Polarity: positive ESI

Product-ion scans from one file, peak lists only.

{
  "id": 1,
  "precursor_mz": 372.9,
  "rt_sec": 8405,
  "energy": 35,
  "peakList": [[356.1, 1.000], [373.0, 0.220], [355.0, 0.169], [362.7, 0.133], [329.0, 0.132], [347.0, 0.131], [354.3, 0.105], [260.1, 0.105], [327.9, 0.101], [344.9, 0.093], [313.1, 0.092], [258.9, 0.083], [348.2, 0.083], [329.8, 0.070], [363.7, 0.069], [312.0, 0.065], [301.1, 0.065], [316.9, 0.062], [146.9, 0.060], [332.0, 0.059], [308.2, 0.058], [360.5, 0.053], [315.9, 0.052], [331.0, 0.052], [349.9, 0.050], [298.1, 0.049], [367.4, 0.048], [299.8, 0.048], [320.0, 0.048], [310.2, 0.046], [241.1, 0.046], [128.8, 0.045], [311.0, 0.042], [349.1, 0.040]]
}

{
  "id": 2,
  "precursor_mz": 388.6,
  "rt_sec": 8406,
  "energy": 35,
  "peakList": [[369.9, 1.000], [344.0, 0.941], [344.9, 0.773], [347.0, 0.752], [371.2, 0.630], [364.9, 0.604], [346.0, 0.541], [388.8, 0.363], [364.2, 0.323], [315.9, 0.302], [317.1, 0.296], [365.8, 0.283], [379.4, 0.275], [329.1, 0.262], [277.6, 0.245], [318.3, 0.224], [260.1, 0.220], [332.0, 0.214], [362.2, 0.206], [315.1, 0.203], [331.1, 0.202], [363.0, 0.202], [328.1, 0.202], [359.9, 0.200], [361.4, 0.197], [380.6, 0.184], [312.0, 0.175], [327.4, 0.173], [314.1, 0.168], [313.5, 0.167], [337.3, 0.165], [376.8, 0.165], [347.8, 0.164], [330.1, 0.163], [300.2, 0.161], [279.9, 0.159]]
}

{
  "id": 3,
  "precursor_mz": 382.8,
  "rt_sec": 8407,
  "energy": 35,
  "peakList": [[382.7, 1.000], [339.0, 0.442], [365.0, 0.438], [363.9, 0.344], [339.9, 0.269], [373.0, 0.259], [359.0, 0.253], [357.9, 0.251], [338.2, 0.216], [356.8, 0.208], [342.0, 0.207], [323.2, 0.194], [309.9, 0.193], [320.9, 0.192], [359.8, 0.189], [324.3, 0.182], [326.0, 0.180], [377.5, 0.166], [340.9, 0.159], [292.0, 0.155], [373.8, 0.150], [354.7, 0.135], [319.0, 0.134], [371.1, 0.129], [177.0, 0.128], [379.0, 0.127], [296.2, 0.124], [294.2, 0.123], [308.4, 0.119], [293.0, 0.114], [367.1, 0.110], [362.6, 0.108], [319.8, 0.106], [335.6, 0.106], [342.8, 0.102], [318.0, 0.102]]
}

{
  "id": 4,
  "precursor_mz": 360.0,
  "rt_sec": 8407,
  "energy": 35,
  "peakList": [[359.9, 1.000], [336.8, 0.862], [316.0, 0.847], [334.0, 0.603], [316.9, 0.499], [342.0, 0.462], [300.0, 0.396], [318.9, 0.391], [350.6, 0.381], [314.6, 0.366], [286.9, 0.337], [331.9, 0.317], [341.2, 0.252], [334.8, 0.248], [245.0, 0.248], [332.8, 0.242], [319.8, 0.241], [317.8, 0.203], [300.9, 0.198], [303.1, 0.197], [357.1, 0.176], [292.1, 0.176], [275.9, 0.175], [232.2, 0.169], [271.2, 0.168], [354.9, 0.167], [335.8, 0.163], [285.9, 0.151], [288.8, 0.147], [347.3, 0.146], [290.0, 0.145], [271.9, 0.142], [337.9, 0.140], [352.9, 0.139], [284.0, 0.133], [305.8, 0.131]]
}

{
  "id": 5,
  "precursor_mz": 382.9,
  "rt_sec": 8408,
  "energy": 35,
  "peakList": [[382.8, 1.000], [338.8, 0.432], [341.0, 0.269], [365.1, 0.267], [359.8, 0.240], [364.2, 0.220], [354.8, 0.207], [356.7, 0.200], [339.8, 0.193], [357.9, 0.173], [293.1, 0.158], [341.9, 0.138], [323.2, 0.131], [310.1, 0.129], [309.0, 0.128], [374.5, 0.120], [367.9, 0.117], [355.7, 0.115], [381.3, 0.108], [370.7, 0.108], [292.1, 0.108], [310.8, 0.098], [312.8, 0.096], [377.2, 0.088], [328.7, 0.088], [326.3, 0.084], [337.8, 0.084], [327.4, 0.081], [320.9, 0.078], [372.8, 0.077], [371.7, 0.073], [325.0, 0.073], [306.0, 0.072], [176.9, 0.071], [236.9, 0.070], [311.9, 0.070]]
}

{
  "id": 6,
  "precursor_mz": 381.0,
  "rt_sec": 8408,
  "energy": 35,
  "peakList": [[380.8, 1.000], [337.0, 0.396], [357.9, 0.363], [354.7, 0.346], [352.7, 0.343], [362.4, 0.337], [371.7, 0.234], [357.1, 0.231], [339.2, 0.222], [338.0, 0.220], [291.1, 0.195], [324.9, 0.177], [363.1, 0.153], [262.5, 0.145], [323.0, 0.144], [308.6, 0.138], [376.6, 0.130], [336.3, 0.124], [321.2, 0.123], [340.0, 0.118], [235.1, 0.114], [355.9, 0.112], [310.1, 0.111], [246.8, 0.109], [323.8, 0.103], [375.3, 0.093], [304.7, 0.092], [378.1, 0.091], [268.0, 0.090], [320.4, 0.089], [317.2, 0.083], [335.4, 0.080], [293.7, 0.079], [218.9, 0.077], [373.7, 0.075], [291.9, 0.075]]
}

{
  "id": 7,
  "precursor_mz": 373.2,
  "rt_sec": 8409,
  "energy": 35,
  "peakList": [[328.9, 1.000], [354.9, 0.813], [349.7, 0.741], [331.9, 0.733], [357.1, 0.732], [363.1, 0.496], [347.8, 0.304], [299.0, 0.276], [328.2, 0.242], [330.0, 0.240], [259.0, 0.222], [260.0, 0.222], [346.0, 0.212], [344.7, 0.211], [296.7, 0.206], [330.9, 0.199], [364.0, 0.196], [367.8, 0.196], [312.9, 0.193], [310.7, 0.191], [301.9, 0.190], [361.0, 0.190], [313.7, 0.183], [314.9, 0.183], [282.5, 0.180], [357.9, 0.180], [315.8, 0.178], [285.2, 0.171], [369.8, 0.168], [346.8, 0.165], [302.9, 0.164], [370.7, 0.161], [307.7, 0.159], [359.9, 0.155], [186.9, 0.148], [300.0, 0.144]]
}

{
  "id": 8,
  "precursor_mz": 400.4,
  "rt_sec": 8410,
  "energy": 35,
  "peakList": [[400.0, 1.000], [355.9, 0.539], [381.9, 0.529], [358.9, 0.373], [384.9, 0.283], [376.2, 0.256], [357.8, 0.224], [373.8, 0.196], [391.1, 0.193], [376.9, 0.184], [356.9, 0.181], [328.0, 0.179], [374.8, 0.167], [333.9, 0.157], [359.9, 0.145], [312.1, 0.136], [327.0, 0.128], [337.6, 0.128], [340.9, 0.127], [339.1, 0.127], [324.2, 0.126], [326.0, 0.126], [342.9, 0.119], [394.8, 0.117], [377.8, 0.113], [341.8, 0.105], [388.4, 0.104], [330.9, 0.091], [354.8, 0.088], [316.2, 0.086], [310.0, 0.083], [280.1, 0.080], [290.0, 0.080], [317.8, 0.077], [329.0, 0.076], [340.0, 0.071]]
}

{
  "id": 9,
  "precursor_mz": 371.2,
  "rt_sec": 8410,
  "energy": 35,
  "peakList": [[355.0, 1.000], [352.8, 0.333], [326.9, 0.244], [329.7, 0.243], [347.8, 0.227], [327.9, 0.134], [301.0, 0.113], [345.0, 0.110], [361.0, 0.104], [307.0, 0.104], [342.9, 0.103], [312.2, 0.102], [345.8, 0.102], [365.6, 0.102], [344.2, 0.097], [300.0, 0.094], [354.0, 0.079], [361.9, 0.069], [299.0, 0.068], [310.8, 0.058], [347.0, 0.058], [303.1, 0.056], [283.9, 0.056], [302.0, 0.053], [330.7, 0.052], [368.2, 0.051], [295.2, 0.050], [315.1, 0.049], [332.8, 0.047], [350.6, 0.044], [363.8, 0.044], [362.6, 0.043], [313.2, 0.042], [314.2, 0.041], [318.7, 0.041]]
}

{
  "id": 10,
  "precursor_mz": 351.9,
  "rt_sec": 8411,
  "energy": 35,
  "peakList": [[307.9, 1.000], [351.6, 0.824], [282.2, 0.782], [325.9, 0.683], [310.1, 0.575], [333.9, 0.542], [333.2, 0.511], [307.2, 0.492], [328.9, 0.458], [325.2, 0.393], [327.8, 0.389], [309.0, 0.348], [337.6, 0.334], [323.9, 0.289], [348.9, 0.234], [311.0, 0.221], [293.8, 0.212], [342.1, 0.210], [289.5, 0.209], [291.8, 0.194], [277.6, 0.181], [339.6, 0.180], [343.7, 0.180], [326.9, 0.172], [276.0, 0.168], [263.2, 0.166], [279.9, 0.156], [295.0, 0.151], [346.0, 0.150], [238.1, 0.141], [293.0, 0.139], [335.0, 0.124], [331.0, 0.121], [276.6, 0.114], [281.0, 0.110], [288.1, 0.109]]
}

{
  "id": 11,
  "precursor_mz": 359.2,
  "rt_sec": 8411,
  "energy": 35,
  "peakList": [[358.9, 1.000], [314.8, 0.676], [335.8, 0.606], [340.9, 0.506], [317.9, 0.346], [316.0, 0.325], [334.9, 0.289], [353.4, 0.255], [298.9, 0.251], [332.9, 0.249], [330.8, 0.228], [245.1, 0.189], [333.9, 0.182], [316.9, 0.176], [347.4, 0.167], [301.0, 0.166], [332.0, 0.160], [288.9, 0.160], [349.8, 0.154], [287.9, 0.149], [355.3, 0.139], [356.3, 0.127], [348.8, 0.124], [286.9, 0.121], [318.8, 0.119], [271.1, 0.114], [285.0, 0.112], [294.9, 0.108], [336.9, 0.102], [291.0, 0.100], [342.1, 0.098], [313.4, 0.093], [290.0, 0.092], [246.8, 0.090], [305.9, 0.085], [300.1, 0.076]]
}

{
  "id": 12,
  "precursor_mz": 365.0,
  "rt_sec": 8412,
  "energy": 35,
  "peakList": [[364.8, 1.000], [320.8, 0.687], [321.7, 0.554], [347.0, 0.438], [338.9, 0.422], [339.8, 0.334], [341.9, 0.263], [346.3, 0.246], [336.8, 0.243], [292.9, 0.240], [320.0, 0.238], [278.0, 0.220], [355.8, 0.201], [362.6, 0.193], [306.2, 0.176], [322.8, 0.174], [292.0, 0.168], [357.0, 0.150], [337.9, 0.147], [294.6, 0.146], [323.8, 0.145], [359.8, 0.143], [358.9, 0.142], [277.0, 0.141], [304.0, 0.140], [293.7, 0.133], [300.9, 0.124], [360.8, 0.115], [304.9, 0.109], [341.3, 0.103], [347.7, 0.101], [355.0, 0.099], [307.4, 0.098], [278.9, 0.097], [310.9, 0.096], [353.0, 0.096]]
}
